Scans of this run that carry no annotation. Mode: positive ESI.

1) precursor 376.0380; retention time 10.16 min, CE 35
| m/z | rel_int [%] |
| ----- | ----- |
| 307.996 | 100 |
| 308.995 | 7 |

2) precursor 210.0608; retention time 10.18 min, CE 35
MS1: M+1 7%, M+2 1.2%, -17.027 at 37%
| m/z | rel_int [%] |
| ----- | ----- |
| 192.893 | 100 |
| 175.014 | 10 |

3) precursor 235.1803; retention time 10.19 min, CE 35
| m/z | rel_int [%] |
| ----- | ----- |
| 86.036 | 100 |
| 87.076 | 6 |

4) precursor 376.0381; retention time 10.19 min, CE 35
| m/z | rel_int [%] |
| ----- | ----- |
| 307.933 | 100 |
| 309.058 | 7 |

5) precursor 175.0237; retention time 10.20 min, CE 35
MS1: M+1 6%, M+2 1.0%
| m/z | rel_int [%] |
| ----- | ----- |
| 122.003 | 100 |
| 88.065 | 95 |
| 147.006 | 89 |
| 129.982 | 86 |
| 156.981 | 71 |
| 128.992 | 50 |
| 133.115 | 31 |
| 158.152 | 18 |
| 132.178 | 15 |
| 139.080 | 5 |
| 119.123 | 4 |
| 112.090 | 4 |
| 93.077 | 3 |
| 118.101 | 3 |

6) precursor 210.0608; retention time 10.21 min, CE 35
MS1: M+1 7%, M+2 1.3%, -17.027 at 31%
| m/z | rel_int [%] |
| ----- | ----- |
| 192.903 | 100 |
| 174.922 | 10 |

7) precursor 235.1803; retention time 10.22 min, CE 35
| m/z | rel_int [%] |
| ----- | ----- |
| 86.073 | 100 |
| 87.069 | 6 |

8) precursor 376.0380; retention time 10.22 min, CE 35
| m/z | rel_int [%] |
| ----- | ----- |
| 307.979 | 100 |
| 309.037 | 7 |

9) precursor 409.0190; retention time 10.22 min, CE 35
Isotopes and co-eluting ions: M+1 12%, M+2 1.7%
| m/z | rel_int [%] |
| ----- | ----- |
| 390.906 | 100 |
| 318.965 | 14 |
| 391.974 | 11 |
| 362.924 | 8 |
| 346.995 | 8 |
| 372.961 | 5 |
| 274.911 | 4 |
| 234.947 | 2 |

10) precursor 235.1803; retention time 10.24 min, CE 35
| m/z | rel_int [%] |
| ----- | ----- |
| 86.091 | 100 |
| 87.081 | 4 |

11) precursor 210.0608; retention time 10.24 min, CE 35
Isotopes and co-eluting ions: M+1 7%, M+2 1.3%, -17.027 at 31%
| m/z | rel_int [%] |
| ----- | ----- |
| 192.888 | 100 |
| 174.998 | 10 |

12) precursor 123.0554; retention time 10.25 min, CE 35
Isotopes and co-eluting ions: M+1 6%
| m/z | rel_int [%] |
| ----- | ----- |
| 96.001 | 100 |
| 80.005 | 86 |
| 106.004 | 80 |
| 104.069 | 72 |
| 105.044 | 47 |
| 95.119 | 34 |
| 106.952 | 18 |
| 101.935 | 14 |
| 88.039 | 12 |
| 81.083 | 11 |
| 87.055 | 3 |

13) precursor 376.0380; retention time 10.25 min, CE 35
| m/z | rel_int [%] |
| ----- | ----- |
| 307.955 | 100 |
| 309.019 | 6 |

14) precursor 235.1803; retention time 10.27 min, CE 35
| m/z | rel_int [%] |
| ----- | ----- |
| 86.034 | 100 |
| 87.087 | 6 |

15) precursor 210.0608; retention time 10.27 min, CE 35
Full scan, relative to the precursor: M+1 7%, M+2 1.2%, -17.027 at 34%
| m/z | rel_int [%] |
| ----- | ----- |
| 192.842 | 100 |
| 174.906 | 10 |

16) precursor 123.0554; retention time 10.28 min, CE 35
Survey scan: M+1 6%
| m/z | rel_int [%] |
| ----- | ----- |
| 80.071 | 100 |
| 96.107 | 65 |
| 106.107 | 44 |
| 104.994 | 28 |
| 103.851 | 23 |
| 88.022 | 18 |
| 81.116 | 11 |
| 78.000 | 5 |
| 94.002 | 3 |

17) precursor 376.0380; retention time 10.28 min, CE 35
| m/z | rel_int [%] |
| ----- | ----- |
| 307.963 | 100 |

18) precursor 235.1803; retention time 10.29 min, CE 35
| m/z | rel_int [%] |
| ----- | ----- |
| 86.047 | 100 |
| 87.103 | 5 |

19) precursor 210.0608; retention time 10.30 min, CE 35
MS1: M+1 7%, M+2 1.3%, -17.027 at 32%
| m/z | rel_int [%] |
| ----- | ----- |
| 192.851 | 100 |
| 174.966 | 10 |

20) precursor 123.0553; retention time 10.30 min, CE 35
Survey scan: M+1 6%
| m/z | rel_int [%] |
| ----- | ----- |
| 80.077 | 100 |
| 105.979 | 68 |
| 96.011 | 43 |
| 88.074 | 42 |
| 105.111 | 35 |
| 104.018 | 22 |
| 106.984 | 11 |
| 78.108 | 11 |
| 81.027 | 9 |
| 96.995 | 8 |
| 95.056 | 7 |
| 61.067 | 4 |

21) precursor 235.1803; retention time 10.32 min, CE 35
| m/z | rel_int [%] |
| ----- | ----- |
| 86.056 | 100 |
| 87.147 | 6 |
| 74.105 | 2 |

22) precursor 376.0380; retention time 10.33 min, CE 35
| m/z | rel_int [%] |
| ----- | ----- |
| 307.962 | 100 |
| 308.974 | 5 |

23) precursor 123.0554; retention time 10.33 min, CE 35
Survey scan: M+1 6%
| m/z | rel_int [%] |
| ----- | ----- |
| 105.976 | 100 |
| 80.095 | 52 |
| 104.903 | 46 |
| 103.988 | 46 |
| 81.008 | 24 |
| 88.037 | 22 |
| 106.894 | 14 |
| 82.102 | 10 |
| 90.928 | 5 |
| 83.107 | 5 |
| 62.900 | 4 |

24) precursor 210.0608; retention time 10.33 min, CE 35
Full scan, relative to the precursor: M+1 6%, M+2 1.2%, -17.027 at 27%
| m/z | rel_int [%] |
| ----- | ----- |
| 192.910 | 100 |
| 174.943 | 9 |

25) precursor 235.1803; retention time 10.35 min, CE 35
| m/z | rel_int [%] |
| ----- | ----- |
| 86.059 | 100 |
| 87.093 | 5 |

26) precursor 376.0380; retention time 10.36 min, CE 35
| m/z | rel_int [%] |
| ----- | ----- |
| 307.974 | 100 |
| 308.945 | 7 |

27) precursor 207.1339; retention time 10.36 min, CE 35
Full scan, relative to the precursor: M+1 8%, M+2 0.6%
| m/z | rel_int [%] |
| ----- | ----- |
| 162.071 | 100 |

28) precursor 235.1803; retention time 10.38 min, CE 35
| m/z | rel_int [%] |
| ----- | ----- |
| 86.033 | 100 |
| 87.068 | 5 |

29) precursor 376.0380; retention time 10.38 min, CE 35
| m/z | rel_int [%] |
| ----- | ----- |
| 307.984 | 100 |
| 309.018 | 6 |

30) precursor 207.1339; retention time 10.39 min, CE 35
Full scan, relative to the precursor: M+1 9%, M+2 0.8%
| m/z | rel_int [%] |
| ----- | ----- |
| 162.049 | 100 |

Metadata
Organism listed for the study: Cucurbita maxima
Acquired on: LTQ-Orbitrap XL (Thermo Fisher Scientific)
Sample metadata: organism: Cucurbita maxima; tissue: fruit; treatment: boiled; isolate: KDRI2022_SE67_CM0001
Data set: LC-MS analysis of boiled squash
